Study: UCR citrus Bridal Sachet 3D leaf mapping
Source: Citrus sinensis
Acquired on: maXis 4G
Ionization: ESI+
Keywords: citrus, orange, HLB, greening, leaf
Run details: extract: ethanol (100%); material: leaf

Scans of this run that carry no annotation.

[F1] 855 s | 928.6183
STRONG [> 30 %]: 757.477, 928.620 | MEDIUM [5–30 %]: 89.055, 121.082, 133.079, 147.074, 149.095, 165.086, 233.188, 265.166, 277.217, 311.298, 559.511, 625.398, 669.423, 670.423, 758.483, 759.466, 801.501, 802.511, 845.523, 890.561, 911.579 | WEAK [≤ 5 %]: 91.056, 135.080, 141.050, 176.090, 199.094, 266.911, 289.127, 332.165, 347.169, 428.730, 436.869, 607.976, 862.514

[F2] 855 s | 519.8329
STRONG [> 30 %]: 89.056, 131.074, 133.082, 134.091, 147.079, 177.109, 211.135, 216.925, 221.133, 232.134, 233.190, 234.192, 243.125, 277.149, 277.207, 407.205, 437.228, 449.288, 451.226, 455.259, 455.746, 503.308, 508.851, 511.315, 512.320, 517.365 | MEDIUM [5–30 %]: 166.078, 191.109, 245.129, 259.215, 283.181, 348.725, 410.198, 471.347, 495.256, 511.843

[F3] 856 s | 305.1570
STRONG [> 30 %]: 305.158 | MEDIUM [5–30 %]: 303.142 | WEAK [≤ 5 %]: 90.969, 91.049, 212.236, 222.980

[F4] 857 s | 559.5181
STRONG [> 30 %]: 559.519 | WEAK [≤ 5 %]: 89.055, 124.081, 133.081, 134.089, 158.961, 165.089, 177.115, 191.179, 212.149, 226.950, 233.190, 265.161, 277.212, 297.107, 326.954, 421.254, 456.279, 457.275, 472.747, 493.315, 494.334, 500.300, 515.388, 522.315, 547.855, 552.867, 553.948, 557.294, 557.345

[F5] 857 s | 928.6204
STRONG [> 30 %]: 757.471, 928.620 | MEDIUM [5–30 %]: 121.062, 133.084, 147.080, 157.108, 177.110, 193.115, 226.949, 229.135, 233.190, 274.988, 277.215, 311.294, 419.231, 559.515, 560.508, 567.313, 669.433, 670.411, 713.428, 727.415, 758.471, 803.515 | WEAK [≤ 5 %]: 87.035, 165.089, 209.121, 221.137, 279.162, 446.715, 545.812, 669.059, 759.469, 791.348, 801.484, 911.619

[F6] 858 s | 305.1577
STRONG [> 30 %]: 305.157 | MEDIUM [5–30 %]: 303.140 | WEAK [≤ 5 %]: 129.986, 138.098, 177.023, 178.975

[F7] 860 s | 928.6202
STRONG [> 30 %]: 757.468, 928.619 | MEDIUM [5–30 %]: 89.056, 117.087, 133.085, 147.080, 167.105, 233.190, 277.219, 311.299, 625.396, 669.418, 713.432, 758.483, 911.605, 912.588 | WEAK [≤ 5 %]: 121.067, 165.089, 195.148, 226.975, 234.204, 287.150, 293.704, 361.218, 416.881, 502.939, 508.260, 523.272, 553.029, 626.385, 667.411, 759.492, 801.513, 845.530, 920.763, 926.680

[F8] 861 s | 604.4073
STRONG [> 30 %]: 537.342, 604.403 | MEDIUM [5–30 %]: 89.055, 102.063, 129.979, 131.066, 147.993, 148.060, 149.094, 161.132, 173.993, 176.973, 177.108, 177.128, 199.061, 199.103, 215.982, 221.137, 233.189, 234.192, 252.175, 277.197, 277.219, 283.177, 298.976, 321.235, 346.997, 355.059, 437.231, 448.266, 501.330, 529.015, 538.360, 544.324, 587.440, 597.411

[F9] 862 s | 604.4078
STRONG [> 30 %]: 604.406 | MEDIUM [5–30 %]: 80.939, 89.054, 131.073, 133.082, 149.095, 177.111, 188.102, 191.105, 207.030, 209.111, 214.989, 233.185, 233.200, 239.147, 254.143, 277.216, 278.215, 309.162, 321.240, 360.982, 388.203, 447.255, 478.774, 500.332, 522.299, 537.345, 538.347, 548.675, 569.341, 597.395, 601.344, 602.325 | WEAK [≤ 5 %]: 145.060, 453.317, 537.247

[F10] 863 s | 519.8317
STRONG [> 30 %]: 87.040, 89.055, 133.085, 177.113, 188.105, 254.143, 277.215, 282.183, 353.221, 453.283, 463.255, 468.299, 503.306, 508.840, 509.341, 511.321, 511.814, 517.358, 519.828 | MEDIUM [5–30 %]: 89.081, 135.124, 144.073, 163.002, 178.115, 216.922, 217.928, 232.139, 233.185, 243.150, 271.154, 327.211, 348.224, 449.288, 451.224, 452.777, 509.845

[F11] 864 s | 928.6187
STRONG [> 30 %]: 757.473, 928.619 | MEDIUM [5–30 %]: 87.041, 121.063, 133.083, 147.078, 177.110, 233.189, 277.216, 405.276, 670.423, 713.444, 758.473, 802.492, 845.508, 911.622 | WEAK [≤ 5 %]: 89.057, 119.046, 131.069, 163.120, 165.096, 261.076, 265.952, 317.885, 343.234, 354.817, 402.824, 449.286, 491.884, 597.025, 610.383, 682.800, 744.614, 758.926, 912.600, 924.041

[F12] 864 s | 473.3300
STRONG [> 30 %]: 89.056, 121.062, 133.086, 165.089, 175.104, 177.109, 188.113, 221.140, 233.188, 277.218, 282.177, 320.175, 324.201, 326.206, 408.764, 409.252, 411.245, 459.271, 467.292, 471.323 | MEDIUM [5–30 %]: 87.042, 92.055, 226.947, 254.141, 282.690, 321.241, 348.201, 390.266, 391.184, 407.205, 409.762, 411.735, 464.810

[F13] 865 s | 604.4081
STRONG [> 30 %]: 604.407 | MEDIUM [5–30 %]: 80.050, 87.037, 90.063, 107.046, 117.087, 129.066, 133.083, 147.077, 178.111, 197.983, 198.955, 205.104, 209.116, 216.920, 233.194, 236.930, 243.152, 252.167, 295.700, 324.817, 355.945, 391.364, 397.118, 487.372, 534.798, 537.256, 537.339, 538.370, 539.344, 559.379, 566.860, 591.357, 600.365, 601.265, 601.353

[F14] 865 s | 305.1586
STRONG [> 30 %]: 305.158 | WEAK [≤ 5 %]: 91.052, 165.792, 212.241, 218.939, 244.024, 301.690, 303.146

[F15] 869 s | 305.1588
STRONG [> 30 %]: 305.158 | MEDIUM [5–30 %]: 212.236, 303.145 | WEAK [≤ 5 %]: 80.920, 90.973, 136.025, 200.863, 212.150

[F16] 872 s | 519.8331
STRONG [> 30 %]: 87.040, 89.057, 121.060, 133.080, 134.086, 165.092, 166.088, 175.095, 177.113, 179.124, 216.920, 221.117, 221.138, 226.949, 233.193, 243.148, 254.138, 277.218, 278.223, 323.724, 325.174, 435.228, 452.799, 453.288, 455.261, 455.763, 459.277, 500.325, 501.363, 503.305, 504.318, 511.319, 512.323, 517.216, 517.285, 519.832

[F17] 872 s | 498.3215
STRONG [> 30 %]: 495.323 | MEDIUM [5–30 %]: 89.055, 133.082, 158.962, 165.089, 226.950, 233.194, 362.922, 489.304, 494.314, 496.325, 498.316 | WEAK [≤ 5 %]: 113.130, 155.097, 177.113, 188.102, 209.119, 221.156, 277.216, 294.940, 304.196, 326.207, 407.207, 430.765, 433.239, 443.262, 489.804, 493.317

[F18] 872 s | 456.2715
STRONG [> 30 %]: 456.271 | MEDIUM [5–30 %]: 89.054, 218.918, 233.187, 320.866, 389.215, 389.718, 445.787, 453.800, 454.293 | WEAK [≤ 5 %]: 105.039, 133.086, 135.003, 144.074, 147.078, 171.070, 188.101, 197.104, 210.121, 221.125, 232.127, 248.140, 255.028, 282.166, 304.695, 390.218, 403.261, 407.180, 430.222, 454.220

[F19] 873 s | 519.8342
STRONG [> 30 %]: 89.055, 133.068, 133.083, 165.086, 177.117, 210.120, 221.136, 232.130, 233.189, 254.141, 276.159, 277.224, 323.731, 326.206, 326.704, 503.306, 508.843, 509.347, 511.322, 517.354, 519.827 | MEDIUM [5–30 %]: 87.037, 121.063, 188.100, 234.193, 259.198, 317.858, 337.227, 453.271, 453.790, 455.756, 456.253, 512.331, 516.789, 518.321

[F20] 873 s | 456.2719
STRONG [> 30 %]: 456.272 | MEDIUM [5–30 %]: 89.057, 209.121, 282.181, 389.220, 389.716, 453.228 | WEAK [≤ 5 %]: 133.086, 147.083, 149.109, 165.091, 166.089, 204.105, 210.119, 218.916, 221.146, 226.951, 232.128, 248.142, 260.127, 277.208, 278.212, 279.163, 320.862, 326.695, 348.233, 349.232, 390.225, 401.222, 437.224, 445.281, 445.781, 451.229, 453.927

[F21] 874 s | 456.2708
STRONG [> 30 %]: 456.274 | MEDIUM [5–30 %]: 124.077, 133.083, 165.088, 166.092, 188.104, 219.118, 248.130, 304.196, 321.982, 326.714, 331.173, 389.218, 389.718, 435.222, 445.280, 445.778, 454.248 | WEAK [≤ 5 %]: 89.050, 113.124, 121.063, 144.070, 166.070, 184.886, 210.116, 251.035, 277.208, 329.162, 348.225, 407.206, 453.782, 454.295

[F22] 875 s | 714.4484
STRONG [> 30 %]: 714.449 | WEAK [≤ 5 %]: 89.056, 133.081, 199.096, 215.087, 243.123, 246.105, 271.156, 287.145, 303.140, 375.200, 391.193, 435.221, 463.246, 479.249, 641.353, 711.508

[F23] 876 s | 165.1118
STRONG [> 30 %]: 107.057, 148.087, 165.111 | MEDIUM [5–30 %]: 124.085 | WEAK [≤ 5 %]: 106.947, 147.089, 147.999

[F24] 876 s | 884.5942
STRONG [> 30 %]: 884.595 | MEDIUM [5–30 %]: 89.056, 133.082, 147.077, 177.114, 226.944, 233.189, 277.218, 867.569 | WEAK [≤ 5 %]: 91.058, 119.049, 119.078, 121.063, 149.089, 165.088, 191.100, 200.953, 216.917, 232.185, 234.194, 236.141, 244.926, 247.163, 259.206, 265.152, 278.199, 278.231, 331.171, 336.937, 472.904, 498.901, 608.807, 614.825, 834.767, 842.976, 868.574

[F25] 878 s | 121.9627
STRONG [> 30 %]: 121.964 | MEDIUM [5–30 %]: 121.032, 121.072, 122.093 | WEAK [≤ 5 %]: 121.927, 122.047

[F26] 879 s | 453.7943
STRONG [> 30 %]: 89.055, 451.290 | MEDIUM [5–30 %]: 90.058, 119.044, 133.084, 136.083, 165.089, 209.130, 220.934, 221.143, 227.153, 228.865, 229.153, 232.097, 238.906, 239.147, 239.912, 248.130, 253.961, 254.142, 262.915, 303.143, 306.880, 329.148, 389.220, 389.260, 401.237, 442.806, 444.251, 445.874, 450.302, 451.086, 451.182, 451.237, 452.209, 453.796

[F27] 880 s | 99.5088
STRONG [> 30 %]: 97.006, 98.004 | MEDIUM [5–30 %]: 88.001, 89.001 | WEAK [≤ 5 %]: 78.993

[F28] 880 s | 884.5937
STRONG [> 30 %]: 884.596 | MEDIUM [5–30 %]: 89.057, 115.072, 118.076, 133.085, 177.105, 233.194, 277.221, 880.512 | WEAK [≤ 5 %]: 87.040, 121.064, 130.057, 140.069, 163.105, 175.109, 177.128, 187.089, 191.099, 193.122, 231.176, 234.190, 254.916, 257.232, 266.873, 304.906, 428.839, 453.313, 460.657, 536.753, 541.402, 717.356, 725.070, 752.026, 773.345, 801.478, 867.584

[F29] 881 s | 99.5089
STRONG [> 30 %]: 88.000, 97.005, 98.004 | MEDIUM [5–30 %]: 88.997 | WEAK [≤ 5 %]: 86.998, 92.996, 96.005

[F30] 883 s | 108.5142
STRONG [> 30 %]: 87.000, 96.006 | MEDIUM [5–30 %]: 77.994, 87.043, 87.072, 87.101, 87.121, 90.900, 94.017, 95.007, 97.949, 98.011, 105.011, 106.015 | WEAK [≤ 5 %]: 76.924, 97.007, 100.936

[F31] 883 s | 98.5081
STRONG [> 30 %]: 87.000, 96.005, 97.007 | MEDIUM [5–30 %]: 88.000 | WEAK [≤ 5 %]: 77.993

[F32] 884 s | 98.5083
STRONG [> 30 %]: 87.000, 96.004, 97.006 | MEDIUM [5–30 %]: 88.001, 88.020 | WEAK [≤ 5 %]: 77.993, 90.940

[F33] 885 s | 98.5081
STRONG [> 30 %]: 87.000, 96.005, 97.007 | WEAK [≤ 5 %]: 86.003, 88.001

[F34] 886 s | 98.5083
STRONG [> 30 %]: 87.000, 96.005 | MEDIUM [5–30 %]: 88.001, 97.005 | WEAK [≤ 5 %]: 95.009

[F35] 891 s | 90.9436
STRONG [> 30 %]: 79.014, 87.001, 88.001, 88.019 | MEDIUM [5–30 %]: 76.015, 83.012, 87.112, 88.950, 90.945

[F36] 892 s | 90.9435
STRONG [> 30 %]: 87.000, 88.021 | MEDIUM [5–30 %]: 85.019, 87.065, 88.003, 89.019, 90.943

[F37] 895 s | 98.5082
STRONG [> 30 %]: 87.000, 96.005 | MEDIUM [5–30 %]: 97.005 | WEAK [≤ 5 %]: 87.999

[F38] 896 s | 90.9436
STRONG [> 30 %]: 86.998 | MEDIUM [5–30 %]: 76.012, 88.000, 88.018, 89.020, 90.942

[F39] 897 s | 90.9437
STRONG [> 30 %]: 87.000 | MEDIUM [5–30 %]: 88.003, 88.997, 90.943 | WEAK [≤ 5 %]: 77.993, 88.946

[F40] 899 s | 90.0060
STRONG [> 30 %]: 87.000 | MEDIUM [5–30 %]: 86.003, 88.002 | WEAK [≤ 5 %]: 86.978

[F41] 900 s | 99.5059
STRONG [> 30 %]: 87.001, 96.005 | MEDIUM [5–30 %]: 77.995, 90.943, 97.007 | WEAK [≤ 5 %]: 86.001, 88.998, 95.009
